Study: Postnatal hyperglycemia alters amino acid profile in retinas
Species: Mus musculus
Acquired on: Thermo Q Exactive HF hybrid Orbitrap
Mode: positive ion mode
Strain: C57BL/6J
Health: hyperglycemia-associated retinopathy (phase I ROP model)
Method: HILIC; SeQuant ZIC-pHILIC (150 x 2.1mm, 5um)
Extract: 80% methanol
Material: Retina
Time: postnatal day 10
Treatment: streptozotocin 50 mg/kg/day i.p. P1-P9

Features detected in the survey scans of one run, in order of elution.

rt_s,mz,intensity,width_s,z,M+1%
379,114.088,1.6e5,7,-,-
381,275.075,1.1e5,20,-,-
381,114.045,9.7e4,8,-,-
382,90.056,4.3e5,22,-,-
382,211.996,1.8e5,21,-,-
382,186.076,7.1e4,19,-,-
382,226.068,6.8e4,16,-,-
382,188.054,6.3e4,16,-,-
382,251.988,4.7e4,12,-,-
383,126.022,1.3e5,19,-,-
383,167.069,4.3e4,22,-,-
383,84.045,4.1e4,25,-,-
383,227.029,3.7e4,17,-,-
385,168.032,1.9e5,9,-,-
385,279.131,1.1e5,12,-,-
385,190.014,9.6e4,18,-,-
385,138.055,6.6e4,22,-,-
385,114.110,3.9e4,17,-,-
385,253.093,3.9e4,16,-,-
385,187.144,3.7e4,17,-,-
385,423.084,3.4e4,18,-,-
386,136.048,4.0e5,15,-,-
386,114.044,2.1e5,5,-,-
386,218.196,7.5e4,19,-,-
386,325.154,7.2e4,16,-,-
386,255.145,7.1e4,35,-,-
386,130.050,7.1e4,17,-,-
386,261.121,6.3e4,29,-,-
386,311.022,4.8e4,12,-,-
387,171.076,1.1e5,25,-,-
387,133.069,5.7e4,34,-,-
389,115.063,4.1e5,16,-,-
389,86.061,2.8e5,23,-,-
389,227.125,2.0e5,14,-,-
389,105.074,5.0e4,70,-,-
389,218.102,4.6e4,21,-,-
389,85.029,4.3e4,21,-,-
390,114.090,2.7e5,7,-,-
390,168.032,1.6e5,9,-,-
390,250.051,1.6e5,31,-,-
390,200.091,8.7e4,22,-,-
390,380.117,5.5e4,13,-,-
390,240.084,5.3e4,13,-,-
390,434.084,3.6e4,11,-,-
391,114.045,4.3e5,9,1,4
391,289.040,3.3e5,17,1,10
391,456.066,3.3e5,12,1,15
391,193.095,2.0e5,22,1,9
391,129.105,1.2e5,4,-,-
391,198.043,7.8e4,16,-,-
391,114.133,6.4e4,10,-,-
391,211.105,5.1e4,15,-,-
391,700.136,4.5e4,7,-,-
391,471.098,4.2e4,13,-,-
391,192.086,3.8e4,24,-,-
391,117.066,3.7e4,16,-,-
391,595.111,3.4e4,12,-,-
393,114.088,3.5e5,9,-,-
393,226.082,2.2e5,15,1,11
393,248.064,9.6e4,15,-,-
393,218.082,5.1e4,20,-,-
393,114.001,5.1e4,4,-,-
393,256.027,4.5e4,18,-,-
393,777.180,4.0e4,18,-,-
394,478.147,3.6e5,19,1,17
394,533.110,2.0e5,17,1,22
394,144.065,1.1e5,30,-,-
394,486.077,1.1e5,15,-,-
394,371.032,1.0e5,17,-,-
394,413.124,9.6e4,21,-,-
394,189.123,8.8e4,21,-,-
394,283.140,7.7e4,25,-,-
394,214.099,6.8e4,38,-,-
394,512.132,4.2e4,12,-,-
394,273.054,4.0e4,19,-,-
394,202.014,3.9e4,18,-,-
394,315.158,3.7e4,16,-,-
394,215.048,3.6e4,16,-,-
396,114.091,1.7e5,12,-,-
396,136.087,1.3e5,22,-,-
396,138.043,1.2e5,5,-,-
396,105.043,9.5e4,126,-,-
396,326.145,8.7e4,19,1,17
396,318.191,8.1e4,24,-,-
396,489.146,8.1e4,12,-,-
396,192.105,6.9e4,14,-,-
396,115.059,3.6e4,17,-,-
396,175.108,3.6e4,11,-,-
396,370.036,3.5e4,15,-,-
398,166.124,4.3e5,11,-,-
398,158.081,1.6e5,19,-,-
398,322.102,1.5e5,17,-,-
398,181.053,1.3e5,18,-,-
398,174.076,8.8e4,17,-,-
398,212.038,7.5e4,24,-,-
398,468.066,5.4e4,15,-,-
398,566.172,4.1e4,15,-,-
398,242.006,3.8e4,18,-,-
399,141.096,1.3e5,15,-,-
399,212.151,9.9e4,20,-,-
399,172.116,7.7e4,91,-,-
399,154.061,7.5e4,18,-,-
399,113.057,4.3e4,12,-,-
399,479.052,3.4e4,22,-,-
401,511.128,2.3e5,17,-,-
401,300.120,2.3e5,17,1,11
401,190.107,1.6e5,142,-,-
401,194.084,1.4e5,29,-,-
401,519.114,8.6e4,11,-,-
401,250.104,8.3e4,14,-,-
401,449.010,7.5e4,17,-,-
401,734.569,7.3e4,27,-,-
401,142.063,6.4e4,18,-,-
401,96.009,5.6e4,14,-,-
401,70.066,5.6e4,16,-,-
401,96.064,5.0e4,18,-,-
401,214.064,4.7e4,10,-,-
401,241.222,4.3e4,17,-,-
401,320.096,3.9e4,24,-,-
401,252.090,3.9e4,6,-,-
401,188.032,3.4e4,7,-,-
403,298.114,2.8e5,19,1,12
403,454.120,2.5e5,13,1,29
403,377.174,1.6e5,15,-,-
403,210.050,1.4e5,18,-,-
403,165.969,1.1e5,12,-,-
403,141.036,1.1e5,9,-,-
403,331.165,1.1e5,13,-,-
403,244.063,9.4e4,10,-,-
403,212.039,8.9e4,25,-,-
403,166.008,8.8e4,10,-,-
403,245.149,8.2e4,13,-,-
403,432.137,5.1e4,4,-,-
403,180.159,4.7e4,120,-,-
403,113.014,3.9e4,12,-,-
403,120.009,3.7e4,9,-,-
403,192.069,3.6e4,14,-,-
404,294.154,2.7e5,27,-,-
404,166.202,1.7e5,9,-,-
404,152.038,1.5e5,18,-,-
404,410.156,1.1e5,12,-,-
404,188.068,1.1e5,12,-,-
404,223.034,7.4e4,14,-,-
404,120.152,5.7e4,6,-,-
404,258.170,4.4e4,15,-,-
404,166.680,3.4e4,7,-,-
405,176.072,1.6e5,13,-,-
405,121.078,7.9e4,16,-,-
405,148.075,7.4e4,14,-,-
405,140.079,7.4e4,20,-,-
405,152.107,5.5e4,14,-,-
405,464.147,4.7e4,9,-,-
405,205.064,4.5e4,12,-,-
405,129.078,4.1e4,10,-,-
405,102.047,3.5e4,19,-,-
407,131.049,4.3e5,19,-,-
407,149.060,3.8e5,16,-,-
407,107.050,3.5e5,19,-,-
407,167.083,2.4e5,21,-,-
407,128.101,2.3e5,18,-,-
407,330.059,2.2e5,17,-,-
407,91.055,1.4e5,17,-,-
407,251.125,1.2e5,14,-,-
407,403.097,1.1e5,13,-,-
407,331.128,8.7e4,17,-,-
407,521.202,7.0e4,9,-,-
407,93.070,5.5e4,15,-,-
407,489.085,5.1e4,7,-,-
407,88.356,4.2e4,21,-,-
407,232.063,4.0e4,27,-,-
407,247.092,3.7e4,12,-,-
407,115.405,3.7e4,10,-,-
408,276.180,4.0e5,22,-,-
408,190.086,2.3e5,19,-,-
408,159.064,2.0e5,25,-,-
408,227.139,1.0e5,25,-,-
408,179.075,1.0e5,24,-,-
408,217.140,9.0e4,17,-,-
408,105.070,5.4e4,15,-,-
408,129.131,4.4e4,20,-,-
408,279.250,4.3e4,31,-,-
410,144.081,4.3e5,17,-,-
410,303.122,4.1e5,13,-,-
410,162.076,4.0e5,26,-,-
410,311.148,3.5e5,15,-,-
410,111.081,2.2e5,18,-,-
410,246.133,1.9e5,21,1,17
410,302.028,1.7e5,13,-,-
410,137.161,1.7e5,8,-,-
410,176.070,1.6e5,21,-,-
410,169.084,1.0e5,18,-,-
410,231.170,9.0e4,24,-,-
410,366.131,8.8e4,18,-,-
410,159.113,7.5e4,15,-,-
410,124.086,6.7e4,22,-,-
410,105.066,6.2e4,13,-,-
410,875.916,5.5e4,12,-,-
410,213.094,5.2e4,26,-,-
410,425.079,3.9e4,7,-,-
411,104.058,1.7e5,16,-,-
411,176.156,1.6e5,15,-,-
411,166.050,1.5e5,20,-,-
411,149.023,1.3e5,25,-,-
411,136.606,1.0e5,20,-,-
411,178.117,6.5e4,16,-,-
411,297.066,6.4e4,8,-,-
411,114.073,6.2e4,13,-,-
411,279.253,5.9e4,23,-,-
411,353.431,5.5e4,19,-,-
411,157.078,5.2e4,27,-,-
411,276.144,5.1e4,22,-,-
411,100.530,4.2e4,24,-,-
411,78.268,3.8e4,10,-,-
413,137.133,3.9e5,8,-,-
413,137.103,3.6e5,13,-,-
413,120.105,3.4e5,14,-,-
413,137.065,1.6e5,23,-,-
413,137.026,1.5e5,20,-,-
413,137.490,1.4e5,12,-,-
413,136.851,9.0e4,17,-,-
413,904.786,6.2e4,23,-,-
413,277.183,6.1e4,23,-,-
413,380.101,5.5e4,13,-,-
413,186.936,5.4e4,23,-,-
413,115.404,5.3e4,24,-,-
413,88.357,4.6e4,19,-,-
413,77.039,4.1e4,14,-,-
414,226.193,5.5e4,19,-,-
414,313.149,5.5e4,15,-,-
414,466.098,5.1e4,12,-,-
414,121.065,5.1e4,18,-,-
414,100.531,3.7e4,21,-,-
414,83.047,3.5e4,45,-,-
415,201.052,3.8e5,20,-,-
415,311.040,3.6e5,20,-,-
415,160.025,2.7e5,31,-,-
415,274.081,2.5e5,17,-,-
415,160.062,1.3e5,19,-,-
415,904.775,6.8e4,13,-,-
415,461.620,6.2e4,25,-,-
415,275.090,5.2e4,13,-,-
415,353.426,5.0e4,14,-,-
415,876.318,4.6e4,24,-,-
416,296.063,4.1e5,20,-,-
416,94.041,2.0e5,20,-,-
416,567.143,1.7e5,13,-,-
416,120.057,1.6e5,8,-,-
416,239.994,1.6e5,19,-,-
416,137.487,9.6e4,20,-,-
416,307.151,9.3e4,27,-,-
416,273.165,8.7e4,17,-,-
416,133.842,6.4e4,24,-,-
416,304.124,5.2e4,12,-,-
416,359.072,4.4e4,6,-,-
416,303.216,3.5e4,10,-,-
418,120.066,1.1e5,20,-,-
418,177.000,1.1e5,29,-,-
418,138.030,7.3e4,10,-,-
418,337.090,6.4e4,8,-,-
419,158.991,2.0e5,29,-,-
419,370.115,1.9e5,20,-,-
419,136.603,1.8e5,17,3,43
419,137.491,1.5e5,6,-,-
419,166.126,1.1e5,13,-,-
419,224.038,7.3e4,10,-,-
419,98.985,6.5e4,20,-,-
419,226.193,5.1e4,14,-,-
419,453.086,4.5e4,16,-,-
419,196.983,4.2e4,11,-,-
419,236.113,4.1e4,16,-,-
420,182.103,2.9e5,22,-,-
420,317.048,2.2e5,15,1,16
420,136.062,1.0e5,6,-,-
420,144.066,9.2e4,13,-,-
420,138.013,8.2e4,17,-,-
420,223.034,5.6e4,9,-,-
420,102.055,4.3e4,10,-,-
420,218.154,3.7e4,38,-,-
420,404.142,3.5e4,14,-,-
422,164.038,2.7e5,17,-,-
422,138.072,6.6e4,6,-,-
423,401.250,8.0e4,18,-,-
423,100.113,7.8e4,24,-,-
423,130.967,6.3e4,14,-,-
423,297.072,5.3e4,19,-,-
423,203.102,5.1e4,14,-,-
423,112.072,3.9e4,16,-,-
424,159.065,1.3e5,15,-,-
424,294.976,9.1e4,9,-,-
424,186.112,7.8e4,20,-,-
424,386.118,7.6e4,14,-,-
424,240.207,5.8e4,22,-,-
424,241.992,5.1e4,28,-,-
424,339.030,4.8e4,7,-,-
424,180.044,4.6e4,19,-,-
424,222.036,4.4e4,5,-,-
424,327.008,4.3e4,18,-,-
424,628.314,4.3e4,11,-,-
424,875.916,3.8e4,14,-,-
425,229.101,1.5e5,16,-,-
425,146.027,5.7e4,4,-,-
425,244.111,5.3e4,19,-,-
425,214.126,4.5e4,9,-,-
426,202.991,1.0e5,13,-,-
426,145.985,6.2e4,17,-,-
428,148.060,9.4e4,14,-,-
428,130.967,5.4e4,13,-,-
428,128.071,4.8e4,18,-,-
428,201.123,4.3e4,10,-,-
429,206.102,2.8e5,14,1,8
429,269.124,2.2e5,15,1,16
429,162.984,4.5e4,18,-,-
430,128.954,2.2e5,10,-,-
430,172.097,2.0e5,24,1,8
430,197.078,1.5e5,9,-,-
430,158.081,4.6e4,18,-,-
430,188.164,3.8e4,18,-,-
432,139.098,1.0e5,16,-,-
432,262.110,7.6e4,17,-,-
432,250.079,4.9e4,18,-,-
433,136.062,2.2e5,16,-,-
434,126.066,4.9e4,15,-,-
434,216.058,4.8e4,9,-,-
434,228.084,3.5e4,16,-,-
435,275.157,3.3e5,14,-,-
435,132.129,2.5e5,8,-,-
435,188.128,1.4e5,19,-,-
435,176.066,1.3e5,9,-,-
435,233.914,9.0e4,19,-,-
435,235.913,8.4e4,24,-,-
437,132.075,3.1e5,8,-,-
437,124.087,2.4e5,46,1,6
437,193.095,4.9e4,17,-,-
437,83.022,4.1e4,8,-,-
437,261.043,4.1e4,8,-,-
438,168.077,1.7e5,18,-,-
438,239.102,8.4e4,21,-,-
438,258.108,7.9e4,17,-,-
438,181.039,5.9e4,18,-,-
438,105.043,5.5e4,23,-,-
438,313.051,3.9e4,13,-,-
438,148.993,3.9e4,12,-,-
438,154.084,3.8e4,8,-,-
439,107.967,1.7e5,11,-,-
439,319.054,5.8e4,9,-,-
439,192.944,5.0e4,8,-,-
439,200.045,4.1e4,14,-,-
441,255.095,3.9e4,11,-,-
442,209.092,2.3e5,17,-,-
442,241.079,2.3e5,14,1,10
442,133.099,1.3e5,28,-,-
442,370.233,5.9e4,14,-,-
442,333.099,5.7e4,13,-,-
442,308.047,5.5e4,15,-,-
442,309.042,4.9e4,16,-,-
442,291.159,4.8e4,11,-,-
442,461.025,4.6e4,9,-,-
442,222.789,4.4e4,10,-,-
442,210.079,4.2e4,12,-,-
442,293.074,4.2e4,13,-,-
442,202.180,3.9e4,25,-,-
443,138.116,3.6e5,18,-,-
443,173.128,3.1e5,18,-,-
443,376.047,3.0e5,9,1,10
443,122.069,2.6e5,14,-,-
443,243.170,1.5e5,17,1,19
443,350.192,1.2e5,12,-,-
443,91.107,7.2e4,17,-,-
445,186.087,1.4e5,15,-,-
445,139.089,9.8e4,15,-,-
445,292.067,5.5e4,18,-,-
445,204.016,5.5e4,7,-,-
445,184.060,4.0e4,7,-,-
447,644.129,1.2e5,10,-,-
447,509.160,1.1e5,11,-,-
447,121.097,9.1e4,10,-,-
447,86.082,8.2e4,14,-,-
447,78.067,6.0e4,14,-,-
447,103.064,5.0e4,9,-,-
448,180.145,1.0e5,13,-,-
448,413.141,7.5e4,16,-,-
448,343.189,4.7e4,13,-,-
448,174.132,3.6e4,10,-,-
449,139.090,8.0e4,13,-,-
449,139.149,5.9e4,13,-,-
449,110.072,5.5e4,32,-,-
449,204.077,4.6e4,11,-,-
449,118.050,4.3e4,21,-,-
451,86.032,9.2e4,19,-,-
451,320.243,4.6e4,9,-,-
452,190.082,2.8e5,10,-,-
452,202.118,1.7e5,19,-,-
452,204.283,1.4e5,18,-,-
452,102.091,1.0e5,18,-,-
452,439.193,7.9e4,24,-,-
454,205.178,3.5e5,10,-,-
454,76.076,2.8e5,14,-,-
454,233.113,2.2e5,28,-,-
454,203.920,9.7e4,14,-,-
455,205.073,3.5e5,17,-,-
